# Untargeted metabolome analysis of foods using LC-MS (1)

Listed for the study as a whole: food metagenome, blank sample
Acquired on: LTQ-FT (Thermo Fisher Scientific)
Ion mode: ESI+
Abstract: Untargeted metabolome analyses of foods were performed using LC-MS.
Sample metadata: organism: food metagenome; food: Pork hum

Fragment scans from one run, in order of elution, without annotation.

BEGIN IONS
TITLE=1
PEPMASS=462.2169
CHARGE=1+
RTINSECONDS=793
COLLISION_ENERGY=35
146.9448 3
165.0094 10
182.9998 100
344.0244 4
344.8035 32
END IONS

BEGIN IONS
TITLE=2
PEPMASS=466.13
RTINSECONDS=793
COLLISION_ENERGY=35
349.0871 100
448.3105 2
END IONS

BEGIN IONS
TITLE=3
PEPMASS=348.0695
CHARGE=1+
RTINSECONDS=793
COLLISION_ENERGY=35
118.9492 5
136.0136 100
268.0681 5
330.0980 48
END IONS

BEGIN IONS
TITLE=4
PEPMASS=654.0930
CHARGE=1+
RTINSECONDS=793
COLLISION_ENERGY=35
307.0463 11
324.0763 6
325.1528 20
330.1042 100
403.1657 9
483.0377 10
501.1249 46
503.1070 14
542.2169 11
543.1693 6
555.1756 7
556.1895 30
635.6268 15
636.2888 37
END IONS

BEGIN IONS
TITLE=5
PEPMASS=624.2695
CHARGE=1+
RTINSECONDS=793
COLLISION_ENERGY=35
183.0247 84
280.3301 5
305.1150 4
324.7720 4
344.7729 100
352.1983 3
363.3602 3
393.2845 5
394.0996 3
450.9137 3
506.8777 55
508.1196 3
587.6073 6
606.5573 4
END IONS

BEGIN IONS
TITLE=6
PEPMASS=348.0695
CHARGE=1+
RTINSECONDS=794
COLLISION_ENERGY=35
119.0193 6
136.0119 100
250.0592 3
268.1476 4
330.1202 45
END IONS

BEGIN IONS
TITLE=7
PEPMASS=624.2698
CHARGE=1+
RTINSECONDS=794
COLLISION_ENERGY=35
182.9641 100
279.8117 6
344.9564 69
367.3168 7
371.1030 7
413.7868 4
442.1633 9
506.8509 27
526.1879 15
565.5087 3
588.0763 3
605.7075 6
606.5846 3
608.5447 3
END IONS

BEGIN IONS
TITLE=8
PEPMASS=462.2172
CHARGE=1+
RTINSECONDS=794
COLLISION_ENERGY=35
165.0254 5
166.1958 3
182.8947 100
184.0209 46
216.1656 2
249.3109 3
344.9717 21
346.0387 40
348.3264 3
388.3548 2
427.4979 2
445.0431 7
END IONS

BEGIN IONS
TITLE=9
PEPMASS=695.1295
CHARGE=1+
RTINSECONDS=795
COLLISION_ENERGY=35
330.1738 6
348.0665 100
349.1389 15
566.0229 4
677.5468 8
678.3611 6
END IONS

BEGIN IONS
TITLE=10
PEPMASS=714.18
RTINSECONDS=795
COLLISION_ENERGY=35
364.1986 4
367.2444 100
368.9896 15
385.1605 3
529.2841 5
552.4680 5
563.2444 8
578.3277 8
595.9986 4
596.6880 2
668.3642 2
696.1602 9
END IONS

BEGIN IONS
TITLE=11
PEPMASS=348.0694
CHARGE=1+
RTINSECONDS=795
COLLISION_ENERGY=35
118.9402 7
136.0339 100
268.2021 3
330.0894 33
END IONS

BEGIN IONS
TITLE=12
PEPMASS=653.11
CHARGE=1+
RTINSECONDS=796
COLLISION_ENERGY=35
226.0380 2
306.1479 8
324.0149 17
330.1331 8
348.1749 3
420.1163 6
444.0736 4
542.2002 46
555.3323 100
635.2062 25
END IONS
